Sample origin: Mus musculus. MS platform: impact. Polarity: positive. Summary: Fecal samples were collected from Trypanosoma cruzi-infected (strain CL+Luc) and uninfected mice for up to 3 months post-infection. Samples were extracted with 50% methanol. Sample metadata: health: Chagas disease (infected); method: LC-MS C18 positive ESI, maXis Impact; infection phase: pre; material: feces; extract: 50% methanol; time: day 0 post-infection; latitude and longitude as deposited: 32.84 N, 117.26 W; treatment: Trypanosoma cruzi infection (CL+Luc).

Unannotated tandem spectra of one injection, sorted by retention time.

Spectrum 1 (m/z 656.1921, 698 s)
**dominant [above 60% of base peak]** 656.1915
**minor [5-25%]** 133.0928 482.3157 652.6874 652.9367
**trace [below 5%]** 117.0954 439.2877 453.2941 475.3091 511.3383 525.3468 540.3679 583.3940 598.4014

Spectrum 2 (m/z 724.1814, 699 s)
**dominant [above 60% of base peak]** 117.0970 380.2474 389.2520 409.2698 438.2896 447.2942 467.3113 496.3309 505.3343 525.3517 563.3782 621.4182 679.4608
**major [25-60%]** 554.3736

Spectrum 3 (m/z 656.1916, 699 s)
**dominant [above 60% of base peak]** 656.1899
**minor [5-25%]** 115.0816 453.2916 540.3646 652.6851 652.9337 653.1893
**trace [below 5%]** 99.0854 175.1366 424.2730 467.3036 482.3143 511.3283 555.3619

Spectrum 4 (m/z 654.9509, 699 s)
**dominant [above 60% of base peak]** 395.2537 651.4268 652.4318 652.6900 652.9407 653.1849
**major [25-60%]** 226.9576 389.2543 424.2751 511.3396 518.3430 525.3559 540.3560 652.0997

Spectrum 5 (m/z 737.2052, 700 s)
**dominant [above 60% of base peak]** 380.2481 402.2624 409.2709 431.2838 433.2797 438.2910 447.2940 460.3025 467.3131 489.3234 496.3340 505.3405 621.4176 679.4570

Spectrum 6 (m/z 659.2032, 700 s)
**dominant [above 60% of base peak]** 656.1906 656.4410
**major [25-60%]** 655.9373 656.6912 659.1988
**minor [5-25%]** 656.9424 657.1969
**trace [below 5%]** 226.9568

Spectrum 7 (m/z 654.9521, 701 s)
**dominant [above 60% of base peak]** 117.0969 439.2819 453.2975 482.3136 489.3273 496.3327 505.3345 569.3719 652.4367 652.6891
**major [25-60%]** 424.2749 446.2858 511.3328 540.3603

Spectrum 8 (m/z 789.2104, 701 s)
**dominant [above 60% of base peak]** 789.2096
**minor [5-25%]** 740.5087
**trace [below 5%]** 117.0984 157.1279 380.2494 409.2689 417.2674 475.3087 504.3336 533.3492 621.4195 740.1804 753.4979 786.0192

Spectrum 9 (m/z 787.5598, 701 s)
**dominant [above 60% of base peak]** 117.0973 157.1284 175.1380 409.2703 417.2686 504.3303 525.3533 533.3552 562.3684 679.4706 725.4940 740.1758 784.5391 785.5178

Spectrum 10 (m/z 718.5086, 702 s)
**dominant [above 60% of base peak]** 117.0979 175.1392 389.2547 409.2711 438.2915 447.2940 467.3123 496.3338 505.3372 563.3796 621.4188 679.4627
**major [25-60%]** 525.3541 714.9808

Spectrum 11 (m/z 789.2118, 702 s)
**dominant [above 60% of base peak]** 789.2118
**minor [5-25%]** 117.0980 467.3130
**trace [below 5%]** 175.1374 409.2677 417.2671 438.2938 446.2874 496.3340 533.3530 621.4175 725.8336 740.1787 740.5146

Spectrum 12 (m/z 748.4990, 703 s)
**dominant [above 60% of base peak]** 725.5005 725.8369 726.1704
**major [25-60%]** 726.5010
**minor [5-25%]** 726.8334 744.8436 745.1771 745.5173 745.8492
**trace [below 5%]** 727.1741
